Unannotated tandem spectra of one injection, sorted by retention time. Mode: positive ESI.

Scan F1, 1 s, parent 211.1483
m/z: 94.0631; 96.0669; 97.0439; 98.0557; 99.0737; 108.0443; 109.0578; 110.0540; 114.0945; 115.0549; 125.0725; 129.0338; 138.1178; 141.0580; 154.0717; 155.1497; 171.0866; 183.1508
Relative: 10.0; 12.7; 9.4; 46.1; 17.8; 13.5; 11.6; 22.6; 43.4; 100.0; 11.9; 11.6; 12.4; 21.3; 5.7; 20.2; 9.4; 12.7

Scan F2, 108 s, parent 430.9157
m/z: 123.1157; 158.9599; 226.9270; 227.1942; 264.1803; 299.1745; 313.1802; 347.1337; 351.1887; 358.0927; 358.3772; 360.6766; 361.1788; 361.9034; 362.7820; 390.0269; 391.0896; 429.3430
Relative: 46.0; 42.0; 8.0; 14.0; 49.0; 42.0; 42.0; 42.0; 37.0; 6.0; 17.0; 14.0; 13.0; 16.0; 74.0; 30.0; 39.0; 100.0

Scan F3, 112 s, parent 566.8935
m/z: 286.9213; 287.1197; 293.9587; 294.9409; 295.9580; 296.9231; 298.1168; 307.8969; 313.0924; 336.2325; 343.9195; 360.9322; 362.9326; 365.9142; 387.1276; 403.0371; 430.9294; 499.1722
Relative: 15.6; 11.6; 13.3; 99.7; 13.6; 11.0; 13.6; 14.0; 12.0; 15.6; 12.3; 14.6; 100.0; 11.0; 13.6; 12.6; 32.2; 11.0

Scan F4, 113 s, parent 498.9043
m/z: 90.9643; 272.9344; 291.0585; 291.2285; 291.9819; 293.7237; 294.9468; 295.9520; 301.1524; 301.7886; 360.8976; 362.9292; 363.9840; 474.3290; 484.0608; 496.2450
Relative: 11.9; 23.8; 10.3; 29.4; 18.2; 18.2; 100.0; 28.6; 18.2; 13.5; 7.9; 97.6; 15.9; 43.7; 23.0; 13.5

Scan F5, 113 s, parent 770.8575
m/z: 145.1155; 158.9563; 218.8099; 273.9501; 288.9218; 294.9424; 296.9430; 352.8943; 362.9238; 363.9315; 384.0616; 430.9177; 498.8919; 499.8930; 564.9688; 566.8946; 567.8996; 634.8833
Relative: 7.1; 7.5; 6.6; 9.4; 7.5; 45.8; 11.6; 6.1; 100.0; 16.0; 7.3; 58.2; 33.0; 6.3; 7.3; 13.8; 6.3; 8.2

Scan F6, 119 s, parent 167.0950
m/z: 93.0406; 94.0610; 95.0596; 96.0382; 98.0913; 107.0576; 108.0758; 109.0227; 119.0205; 122.0685; 123.0657; 124.0734; 139.0892
Relative: 14.6; 17.9; 13.6; 11.3; 13.2; 15.9; 13.9; 6.6; 3.6; 100.0; 26.8; 16.6; 86.4

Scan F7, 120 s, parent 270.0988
m/z: 94.0431; 96.0401; 107.0555; 108.0461; 109.0587; 110.0588; 117.0518; 119.0356; 120.0316; 121.0602; 123.1005; 125.0675; 126.0586; 136.0610; 137.0596; 138.0540; 268.1354; 270.1001
Relative: 7.1; 4.5; 5.3; 24.1; 10.9; 8.2; 3.8; 39.4; 4.0; 3.7; 3.8; 3.4; 3.7; 100.0; 31.0; 3.6; 9.4; 49.4

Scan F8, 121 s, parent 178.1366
m/z: 95.0595; 104.0452; 105.0449; 106.0655; 107.0644; 108.0771; 109.0749; 110.0689; 117.0537; 118.0580; 119.0622; 120.0741; 121.0707; 131.0598; 134.0775; 135.0882; 137.1097; 178.1362
Relative: 14.2; 20.9; 13.8; 19.6; 33.4; 95.3; 52.0; 11.6; 16.0; 13.0; 15.9; 12.5; 42.0; 17.2; 11.2; 33.1; 18.2; 100.0

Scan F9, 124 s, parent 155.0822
m/z: 91.0521; 92.0692; 93.0589; 95.0654; 96.0625; 98.0551; 99.0936; 108.0902; 109.0509; 110.0376; 117.0525; 118.0666; 127.0887; 128.0812; 129.0839; 136.0744; 138.0494; 153.0463
Relative: 13.9; 18.0; 30.4; 41.2; 22.7; 44.3; 62.4; 15.5; 100.0; 72.7; 20.1; 18.6; 63.4; 21.7; 17.0; 35.6; 22.2; 19.6

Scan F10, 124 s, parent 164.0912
m/z: 91.0415; 94.0343; 103.0454; 104.0433; 105.0582; 106.0566; 108.0471; 109.0478; 119.0590; 120.0825; 121.0466; 124.0596; 125.0625; 129.0692; 130.0341; 134.0672; 137.0565; 146.0694
Relative: 34.4; 67.2; 30.6; 23.3; 85.0; 40.0; 54.4; 66.1; 38.9; 31.7; 68.3; 27.8; 23.3; 27.2; 27.2; 23.9; 22.8; 100.0

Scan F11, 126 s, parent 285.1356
m/z: 93.0608; 94.0512; 103.0531; 108.0345; 109.0487; 110.0705; 120.0778; 121.0606; 123.0667; 124.0712; 150.0668; 257.1353; 266.1102; 267.0585; 268.1045; 269.1242; 283.0948; 285.1330
Relative: 3.6; 3.9; 13.1; 3.5; 4.7; 37.2; 8.7; 4.3; 7.4; 6.6; 4.6; 4.7; 6.4; 4.1; 5.9; 3.6; 9.3; 100.0

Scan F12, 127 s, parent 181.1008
m/z: 91.0525; 94.0656; 95.0299; 97.0453; 97.9607; 99.0860; 101.0583; 105.0633; 108.0675; 109.0792; 110.0645; 118.0638; 119.0638; 121.0711; 122.0580; 135.0565; 136.0829; 161.1013
Relative: 63.3; 34.5; 38.1; 44.6; 59.0; 34.5; 39.6; 34.5; 71.2; 69.0; 56.1; 37.4; 63.3; 66.9; 100.0; 40.3; 95.7; 36.0

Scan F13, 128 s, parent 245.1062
m/z: 97.0712; 98.0584; 102.0889; 107.0542; 108.0753; 110.0634; 111.0519; 112.0480; 113.0357; 114.0527; 115.0506; 121.0652; 125.0699; 126.0706; 130.0602; 153.0988; 181.0999; 182.1045
Relative: 3.7; 16.4; 2.4; 2.1; 3.6; 13.6; 5.1; 2.3; 5.9; 2.2; 1.9; 1.9; 100.0; 10.5; 2.4; 4.7; 25.9; 3.4

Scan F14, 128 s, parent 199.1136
m/z: 87.9950; 97.0344; 98.0497; 103.0495; 105.0668; 106.0688; 107.0468; 108.0638; 109.0690; 110.0816; 111.0526; 113.0263; 118.0384; 119.0529; 121.0733; 125.0655; 137.0681; 153.1059
Relative: 24.3; 31.5; 23.0; 36.0; 32.9; 53.6; 62.2; 36.9; 100.0; 24.8; 23.0; 22.1; 22.1; 50.4; 40.6; 51.4; 28.4; 30.2

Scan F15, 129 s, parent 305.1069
m/z: 93.0485; 106.0617; 108.0364; 110.0515; 113.0298; 120.0653; 121.0313; 122.0653; 124.0894; 153.0460; 260.1191; 262.1537; 272.1074; 277.1112; 279.1183; 287.0920; 288.1109; 305.1093
Relative: 7.0; 8.0; 10.9; 18.4; 5.7; 5.2; 6.2; 6.4; 4.9; 14.5; 7.1; 5.3; 5.3; 37.9; 8.6; 8.7; 6.0; 100.0

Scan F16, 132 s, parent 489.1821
m/z: 96.0437; 105.0434; 111.0737; 114.0555; 120.0765; 125.0709; 126.0897; 127.0363; 130.0368; 153.0999; 181.1020; 245.0989; 246.0977; 268.0970; 283.0583; 300.0869; 334.0687; 334.9912
Relative: 5.9; 4.7; 5.5; 5.1; 7.0; 100.0; 5.6; 5.8; 12.1; 7.0; 18.1; 21.0; 4.7; 8.0; 7.0; 5.0; 5.6; 11.0

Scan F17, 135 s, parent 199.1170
m/z: 96.0422; 97.0734; 98.0568; 104.0588; 109.0557; 111.0788; 119.0475; 120.0385; 121.0589; 122.1093; 125.0717; 127.0488; 130.0617; 134.0767; 135.0893; 153.1035; 155.0975; 181.1002
Relative: 17.6; 47.8; 31.7; 20.0; 26.8; 17.1; 25.4; 21.0; 22.9; 18.5; 100.0; 21.5; 52.2; 24.9; 27.3; 29.3; 26.3; 19.0

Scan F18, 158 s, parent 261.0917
m/z: 93.0602; 97.0391; 99.0227; 102.0381; 105.0409; 110.0568; 111.0411; 113.0791; 114.0324; 119.0423; 123.0484; 124.0458; 125.0597; 127.0425; 130.0644; 141.0682; 146.0809; 197.0920
Relative: 22.4; 43.8; 26.9; 20.9; 37.8; 41.3; 43.8; 21.4; 24.9; 27.9; 52.2; 32.3; 21.4; 27.4; 41.3; 100.0; 18.4; 21.4

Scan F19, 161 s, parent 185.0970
m/z: 94.0630; 95.0553; 105.0430; 107.0654; 108.0714; 110.0604; 111.0886; 114.0479; 117.9916; 120.0512; 121.0732; 122.0562; 123.0617; 124.0574; 126.0356; 137.0699; 139.1114; 154.1186
Relative: 89.6; 31.2; 39.6; 66.7; 69.8; 38.5; 87.5; 86.5; 33.3; 100.0; 33.3; 71.9; 53.1; 40.6; 36.5; 80.2; 52.1; 53.1

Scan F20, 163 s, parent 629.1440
m/z: 97.0271; 98.0279; 153.0371; 175.0230; 273.0535; 297.1313; 315.0728; 316.0713; 318.0858; 334.9966; 341.0899; 349.9952; 364.9623; 396.9320; 398.0255; 421.0310; 429.0034; 433.0902
Relative: 100.0; 7.9; 23.2; 5.3; 6.2; 5.1; 79.5; 17.2; 6.2; 6.4; 5.4; 7.7; 5.4; 6.3; 5.8; 7.4; 8.3; 7.1

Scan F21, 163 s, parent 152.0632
m/z: 91.0507; 93.0492; 94.0639; 96.9418; 104.0493; 107.0453; 108.0677; 109.0425; 110.0342; 110.1334; 126.9524; 135.9994; 136.0747
Relative: 35.0; 79.5; 44.4; 11.1; 34.2; 45.3; 39.3; 38.5; 100.0; 16.2; 28.2; 12.0; 47.9

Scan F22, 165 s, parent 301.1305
m/z: 93.0385; 107.0508; 110.0696; 111.0559; 127.0832; 138.0553; 150.0830; 257.1790; 263.2672; 264.1125; 273.1335; 274.0165; 281.0768; 283.1085; 284.0930; 285.1610; 299.0323; 301.1272
Relative: 12.3; 10.2; 20.5; 10.7; 6.6; 5.4; 7.1; 5.4; 4.8; 4.3; 22.0; 4.6; 8.2; 14.0; 5.5; 7.5; 4.7; 100.0

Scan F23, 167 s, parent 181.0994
m/z: 91.0507; 92.0525; 93.0474; 94.0602; 95.0597; 96.0374; 104.0576; 109.0990; 110.0512; 113.0733; 118.0911; 119.0623; 122.0571; 134.0945; 136.0740; 149.0753; 153.1446; 156.0751
Relative: 20.7; 18.3; 17.5; 23.2; 17.5; 18.3; 15.0; 18.7; 24.8; 21.9; 20.3; 29.7; 100.0; 15.0; 62.6; 30.1; 16.7; 15.9

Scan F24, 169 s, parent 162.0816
m/z: 91.0458; 105.0813; 108.0570; 136.0761; 137.0553
Relative: 37.0; 100.0; 67.4; 21.7; 10.9

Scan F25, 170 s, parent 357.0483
m/z: 97.0232; 99.0886; 101.9599; 107.0411; 108.0398; 109.0854; 117.0617; 119.9673; 121.0997; 127.0798; 252.9943; 259.0613; 269.0292; 303.0986; 309.0673; 322.1125; 338.1281; 339.1798
Relative: 38.1; 37.3; 34.3; 30.6; 33.6; 30.6; 32.1; 32.8; 32.8; 32.1; 29.9; 37.3; 100.0; 40.3; 32.8; 32.1; 32.1; 39.6

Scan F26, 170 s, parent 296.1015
m/z: 91.9434; 93.0275; 94.0722; 107.0651; 110.0342; 111.0523; 123.0893; 124.0685; 127.0352; 132.0444; 135.0434; 136.0659; 211.1333; 276.0742; 278.0887; 279.1237; 291.0502; 294.1119
Relative: 11.8; 16.1; 14.5; 14.8; 33.2; 12.2; 19.4; 27.3; 15.5; 18.1; 18.4; 13.8; 12.2; 16.1; 100.0; 13.5; 12.2; 30.3

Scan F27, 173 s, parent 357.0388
m/z: 89.0858; 98.0572; 107.0865; 109.0265; 109.0708; 119.0850; 131.1033; 226.0134; 268.0446; 269.0270; 270.0239; 277.0978; 287.0403; 310.0587; 337.1321; 337.2607; 340.1404; 355.1335
Relative: 25.7; 20.9; 41.4; 29.5; 24.3; 20.0; 24.8; 22.9; 29.5; 100.0; 31.9; 23.3; 47.6; 35.7; 34.8; 21.4; 21.4; 21.4

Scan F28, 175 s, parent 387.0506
m/z: 97.0756; 109.0755; 111.0360; 112.0465; 128.0482; 181.9798; 251.0265; 271.1983; 282.0202; 297.0435; 298.0651; 299.0337; 300.0470; 302.0894; 319.0505; 327.0222; 341.0650; 346.0363
Relative: 24.4; 30.0; 24.4; 24.4; 30.0; 23.1; 28.8; 26.9; 23.8; 40.0; 23.1; 100.0; 23.8; 26.2; 31.9; 26.9; 26.9; 27.5

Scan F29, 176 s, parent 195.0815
m/z: 95.0797; 97.0238; 98.0507; 99.0976; 100.0760; 105.0601; 107.0659; 108.0438; 110.0332; 111.0466; 113.0238; 117.0659; 119.0163; 123.0569; 124.0190; 125.0691; 145.1142; 155.0739
Relative: 31.1; 37.9; 28.0; 32.6; 37.9; 52.3; 59.1; 26.5; 34.1; 39.4; 31.8; 31.8; 27.3; 29.5; 35.6; 100.0; 36.4; 34.8

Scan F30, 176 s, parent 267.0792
m/z: 94.0592; 96.0423; 105.0679; 106.0648; 109.0537; 110.0405; 112.0740; 113.0188; 119.0480; 120.0980; 123.0810; 136.0689; 137.0362; 142.0041; 150.0783; 151.0824; 163.1184; 239.1382
Relative: 28.7; 17.6; 20.2; 26.1; 24.5; 27.7; 30.9; 17.6; 20.2; 23.9; 25.0; 100.0; 22.3; 23.9; 26.1; 18.1; 19.7; 20.7

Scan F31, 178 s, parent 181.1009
m/z: 94.0629; 96.0383; 97.9713; 104.0385; 106.0396; 107.0464; 108.0833; 114.0556; 120.0679; 122.0534; 125.0728; 131.9813; 137.0286; 137.9866; 139.0469; 148.0576; 150.0497
Relative: 60.4; 100.0; 19.4; 12.4; 31.0; 20.9; 28.7; 31.0; 30.2; 25.6; 28.7; 51.2; 8.5; 14.0; 49.6; 11.6; 33.3

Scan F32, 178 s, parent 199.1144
m/z: 94.0205; 94.0600; 97.0766; 98.0556; 100.0741; 110.1168; 112.0761; 113.0307; 114.0796; 115.0467; 119.0549; 122.0776; 125.0731; 126.0758; 130.0689; 137.0914; 141.0965; 153.0992
Relative: 28.6; 25.0; 96.4; 35.0; 35.0; 65.0; 57.1; 35.7; 30.0; 28.6; 22.1; 27.9; 100.0; 22.9; 47.1; 27.9; 29.3; 27.1

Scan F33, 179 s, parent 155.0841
m/z: 94.0606; 95.9766; 97.0152; 98.0516; 99.0874; 100.0858; 108.0639; 114.0433; 115.0826; 119.0505; 127.0915; 147.8149
Relative: 19.3; 2.4; 16.1; 12.2; 100.0; 13.0; 14.2; 8.3; 11.0; 16.1; 68.5; 6.3

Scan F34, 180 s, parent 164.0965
m/z: 94.0341; 95.0382; 105.0386; 107.0527; 108.9365; 109.0395; 109.0889; 119.0305; 120.0429; 121.0493; 122.0586; 125.0684; 137.0997; 139.9903; 148.0605; 152.0318; 164.0951
Relative: 31.0; 13.9; 8.3; 12.2; 2.9; 10.5; 6.3; 47.8; 50.7; 100.0; 26.8; 11.7; 10.5; 2.0; 7.6; 6.3; 28.1

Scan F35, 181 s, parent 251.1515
m/z: 93.0463; 94.0502; 96.0434; 97.0231; 107.0562; 108.0456; 109.0468; 110.0716; 111.0712; 113.0276; 117.0482; 124.0475; 127.0420; 129.0663; 149.0714; 166.0652; 249.1234; 251.1544
Relative: 14.5; 7.6; 12.5; 5.0; 14.8; 20.2; 9.1; 100.0; 8.7; 5.2; 8.0; 5.5; 5.2; 5.3; 5.0; 10.2; 8.7; 18.0

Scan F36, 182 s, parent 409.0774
m/z: 97.0744; 110.0693; 125.0745; 137.1051; 149.0673; 164.0907; 165.1114; 255.0028; 273.0285; 292.0401; 296.0385; 312.0591; 323.0328; 328.1474; 355.0747; 379.1579; 381.0824; 404.0986
Relative: 19.2; 27.7; 39.5; 25.8; 16.6; 67.9; 23.2; 59.0; 38.4; 17.7; 27.7; 22.9; 19.6; 22.1; 21.8; 31.0; 100.0; 25.5

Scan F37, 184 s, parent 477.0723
m/z: 108.0743; 110.0672; 136.0455; 254.0077; 267.0680; 278.0635; 299.0875; 311.0590; 312.0768; 320.1075; 321.0692; 321.9532; 341.0859; 345.0458; 364.0621; 381.0926; 404.0941; 475.1506
Relative: 36.4; 34.9; 40.3; 33.3; 100.0; 38.0; 34.9; 46.5; 41.9; 33.3; 47.3; 32.6; 78.3; 49.6; 56.6; 73.6; 53.5; 43.4

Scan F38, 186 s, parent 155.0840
m/z: 85.0339; 98.0539; 99.0858; 109.0930; 110.0582; 111.0656; 115.0833; 127.0790; 128.0865; 136.0250
Relative: 22.7; 65.1; 100.0; 31.3; 27.8; 18.7; 71.2; 88.4; 17.2; 8.6

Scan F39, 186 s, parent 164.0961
m/z: 93.0279; 94.0309; 95.0441; 96.0510; 103.0488; 107.0426; 108.0496; 109.0232; 110.0888; 119.0341; 120.0431; 121.0499; 122.0441; 135.0632; 148.0720; 149.0568; 152.0199; 164.0967
Relative: 25.3; 10.5; 21.7; 8.7; 8.5; 16.3; 32.7; 14.5; 30.0; 26.9; 87.5; 100.0; 19.2; 8.9; 12.1; 15.7; 11.9; 77.6

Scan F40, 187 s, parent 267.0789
m/z: 98.9812; 107.0435; 110.0505; 112.0472; 113.0682; 114.9446; 119.0538; 121.1056; 124.0868; 128.0975; 134.0491; 141.9875; 150.9667; 154.0681; 185.1373; 265.1251
Relative: 25.6; 52.6; 55.1; 89.7; 55.1; 29.5; 100.0; 47.4; 52.6; 47.4; 64.1; 11.5; 32.0; 41.0; 15.4; 70.5

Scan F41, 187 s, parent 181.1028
m/z: 91.0603; 95.0484; 97.9685; 105.0540; 109.0560; 118.0688; 119.0726; 123.0463; 124.0847; 131.0525; 141.1033
Relative: 14.0; 79.0; 100.0; 43.0; 40.0; 31.0; 10.0; 50.0; 43.0; 34.0; 51.0

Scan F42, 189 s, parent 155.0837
m/z: 96.0360; 97.0640; 98.0547; 98.1314; 99.0893; 99.9536; 100.0788; 109.0704; 115.0876; 115.9053; 125.0673; 126.9740; 127.0837; 128.0914; 138.0571; 153.0822; 155.0804
Relative: 9.4; 9.7; 54.8; 4.4; 68.9; 2.3; 3.2; 26.4; 22.3; 2.6; 11.1; 2.9; 100.0; 7.9; 14.4; 10.9; 49.9

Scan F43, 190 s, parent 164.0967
m/z: 93.0322; 94.0374; 96.0560; 102.0683; 104.0463; 105.0592; 106.0767; 107.0321; 108.0421; 110.0353; 112.0436; 119.0346; 120.0414; 121.0515; 122.0548; 123.0703; 147.0864; 152.0285
Relative: 12.9; 28.5; 11.1; 8.8; 9.6; 19.1; 17.3; 34.1; 48.8; 9.4; 7.7; 28.7; 43.3; 100.0; 59.5; 11.1; 9.6; 8.6

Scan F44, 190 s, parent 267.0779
m/z: 93.0423; 103.0518; 105.0668; 106.0745; 109.0711; 117.0433; 118.0031; 118.0818; 119.0459; 120.0563; 124.0739; 130.0742; 133.0683; 133.9685; 136.0575; 137.0673; 139.1005; 267.0776
Relative: 21.8; 17.1; 21.8; 20.8; 19.4; 21.8; 19.9; 21.8; 15.2; 20.4; 20.4; 15.2; 19.4; 18.5; 43.1; 15.2; 24.6; 100.0

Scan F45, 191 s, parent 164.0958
m/z: 93.0338; 94.0464; 95.0637; 105.0337; 107.0370; 108.0500; 109.0416; 111.0477; 119.0331; 120.0357; 121.0478; 122.0402; 123.0665; 134.0567; 138.0465; 149.0714; 151.0451; 152.0392
Relative: 39.7; 52.0; 37.0; 40.5; 32.6; 27.3; 18.1; 20.3; 69.2; 100.0; 97.4; 24.7; 41.0; 14.1; 15.4; 37.5; 15.4; 14.5

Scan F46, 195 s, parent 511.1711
m/z: 107.0533; 110.0776; 176.0545; 265.8539; 266.1100; 267.0775; 268.0827; 269.0796; 272.0477; 286.0299; 288.1197; 315.0547; 324.0447; 332.0078; 334.9974; 336.9798; 339.0909; 344.0650
Relative: 1.5; 4.5; 1.7; 1.6; 1.5; 100.0; 11.6; 17.3; 1.7; 1.6; 1.5; 1.6; 1.6; 1.7; 1.5; 1.7; 1.7; 2.1

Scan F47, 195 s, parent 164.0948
m/z: 93.0503; 94.0377; 95.0571; 96.0523; 98.0297; 105.0816; 107.0535; 108.0386; 111.0315; 118.0391; 119.0345; 120.0433; 121.0495; 122.0540; 123.0742; 137.0796; 149.0721; 164.0952
Relative: 15.6; 76.6; 40.4; 19.7; 17.0; 27.5; 36.7; 78.0; 19.7; 17.4; 100.0; 60.1; 75.7; 56.9; 36.2; 15.6; 46.3; 57.8

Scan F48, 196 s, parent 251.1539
m/z: 93.0382; 94.0335; 95.0559; 96.0565; 100.0171; 107.0470; 108.0529; 109.0856; 109.9449; 110.0721; 111.0700; 112.0689; 121.0412; 124.0550; 136.0674; 150.0734; 233.1408; 251.1560
Relative: 19.9; 2.5; 6.4; 5.7; 2.4; 8.3; 3.1; 2.6; 2.4; 100.0; 10.9; 2.6; 3.9; 2.6; 2.8; 2.6; 2.4; 27.9

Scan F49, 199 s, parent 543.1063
m/z: 153.0928; 158.0801; 267.0680; 279.0934; 280.1104; 282.1208; 284.1180; 296.0945; 297.1044; 298.1365; 299.1094; 300.1015; 301.1169; 302.1002; 317.0104; 334.9900; 344.0157; 543.1100
Relative: 7.1; 7.1; 7.4; 10.1; 10.8; 9.2; 12.5; 15.9; 100.0; 17.9; 10.8; 17.9; 7.4; 27.4; 7.1; 12.2; 9.1; 12.1

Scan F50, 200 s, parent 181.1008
m/z: 97.0241; 105.0596; 107.0546; 108.0748; 108.9555; 110.0583; 125.0729; 130.0501; 130.9956; 139.0834; 152.1008; 161.1060; 164.0874
Relative: 23.9; 21.4; 21.4; 26.4; 13.8; 100.0; 72.9; 12.0; 26.4; 20.8; 17.6; 15.7; 25.1

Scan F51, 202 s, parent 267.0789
m/z: 94.0350; 95.9065; 96.0105; 106.0626; 107.0635; 108.0652; 109.0472; 110.0276; 111.0894; 112.0200; 114.0292; 130.0699; 156.1632; 212.7494; 239.2307; 249.1454; 265.0699
Relative: 83.1; 30.8; 18.5; 73.8; 60.0; 53.8; 55.4; 47.7; 72.3; 64.6; 24.6; 100.0; 9.2; 21.5; 7.7; 53.8; 95.4

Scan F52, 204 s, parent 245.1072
m/z: 94.0616; 97.0777; 98.0579; 110.0946; 113.0273; 125.0691; 126.0763; 153.0959; 181.0990; 182.0982
Relative: 1.4; 1.4; 12.8; 1.1; 2.0; 100.0; 8.0; 3.5; 20.8; 4.4

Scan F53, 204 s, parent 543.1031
m/z: 135.0496; 267.0717; 279.1044; 280.1266; 297.1093; 298.1217; 299.1367; 300.1228; 301.1002; 302.1019; 313.0300; 317.0284; 336.9933; 340.0394; 359.0361; 479.1093; 496.0645; 543.0958
Relative: 9.8; 10.8; 8.8; 7.8; 100.0; 15.6; 13.6; 11.9; 12.9; 62.2; 9.2; 12.0; 8.4; 10.3; 8.2; 10.8; 9.1; 54.5

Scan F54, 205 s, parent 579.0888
m/z: 266.0493; 299.0113; 301.0549; 317.0225; 318.0311; 334.1075; 334.9953; 335.1222; 335.9973; 336.1136; 336.9872; 337.1747; 338.1298; 340.0369; 376.0099; 406.1493; 410.0780; 543.1112
Relative: 14.7; 16.3; 18.8; 64.3; 17.7; 27.4; 100.0; 42.5; 17.4; 59.0; 55.7; 13.6; 22.6; 39.6; 32.8; 13.8; 16.1; 51.4

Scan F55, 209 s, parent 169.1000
m/z: 93.0443; 94.0588; 96.0718; 98.0571; 106.0588; 108.0823; 109.0699; 123.0312; 151.1200; 152.0708; 169.1027
Relative: 39.1; 37.6; 26.3; 100.0; 6.0; 31.6; 24.8; 6.0; 28.6; 19.5; 21.8

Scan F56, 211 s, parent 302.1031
m/z: 98.0521; 107.0504; 108.0699; 113.0236; 118.0616; 119.0622; 129.0537; 130.0656; 133.0480; 139.0671; 144.0624; 157.9891; 158.0873; 175.1990; 275.1225; 276.0861; 282.1311; 286.0758
Relative: 15.1; 19.9; 19.5; 45.2; 12.0; 18.5; 13.4; 100.0; 14.0; 16.4; 14.0; 18.8; 18.2; 12.0; 12.7; 12.0; 12.7; 13.4

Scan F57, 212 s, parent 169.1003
m/z: 96.0786; 97.0773; 98.0551; 106.0977; 113.0378; 113.0998; 116.0559; 124.0648; 139.0858; 141.1045; 151.1045; 152.0682
Relative: 100.0; 62.4; 87.6; 19.5; 11.7; 28.6; 20.8; 24.7; 24.7; 31.2; 33.8; 20.8

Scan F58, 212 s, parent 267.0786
m/z: 100.1050; 107.0512; 107.1467; 108.0452; 110.0494; 113.0255; 113.1082; 115.0179; 126.0432; 265.0777
Relative: 34.3; 100.0; 4.9; 16.7; 57.8; 31.4; 21.6; 38.2; 36.3; 56.9

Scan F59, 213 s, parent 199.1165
m/z: 97.0753; 98.0602; 100.0745; 103.0580; 107.0624; 108.0623; 109.0753; 114.0758; 115.0585; 121.0741; 125.0693; 129.1023; 130.0713; 133.0889; 135.0865; 137.0753; 153.1081; 163.0867
Relative: 31.1; 55.1; 44.4; 26.2; 47.6; 29.8; 100.0; 24.9; 32.0; 56.4; 92.9; 21.8; 36.5; 24.0; 44.0; 22.7; 80.0; 23.6

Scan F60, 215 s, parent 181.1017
m/z: 93.0384; 96.0626; 97.9640; 106.0659; 108.0799; 109.0784; 110.0613; 113.0909; 119.0613; 120.0607; 122.0549; 123.0760; 124.0771; 125.0701; 126.0664; 128.0520; 134.0563; 161.0812
Relative: 29.5; 18.6; 18.2; 16.4; 35.9; 17.3; 27.7; 20.0; 20.0; 50.9; 18.6; 16.4; 19.5; 100.0; 20.0; 23.6; 19.5; 15.9

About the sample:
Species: Bacteria (unidentified marine isolate)
Mass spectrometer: micrOTOF-Q II
Preparation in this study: Cultures in A1 liquid medium extracted with ethyl acetate; reverse phase C18 LC-MS on micrOTOF-Q II, electrospray positive mode.
Study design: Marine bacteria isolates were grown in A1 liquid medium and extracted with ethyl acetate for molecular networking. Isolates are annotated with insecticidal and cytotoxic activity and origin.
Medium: A1 liquid medium
Material: bacterial culture extract
Insecticidal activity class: C
Setting: cnidarian-associated
Extract: ethyl acetate
Method: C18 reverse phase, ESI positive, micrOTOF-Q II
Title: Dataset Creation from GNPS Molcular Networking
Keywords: Marine, Bacteria
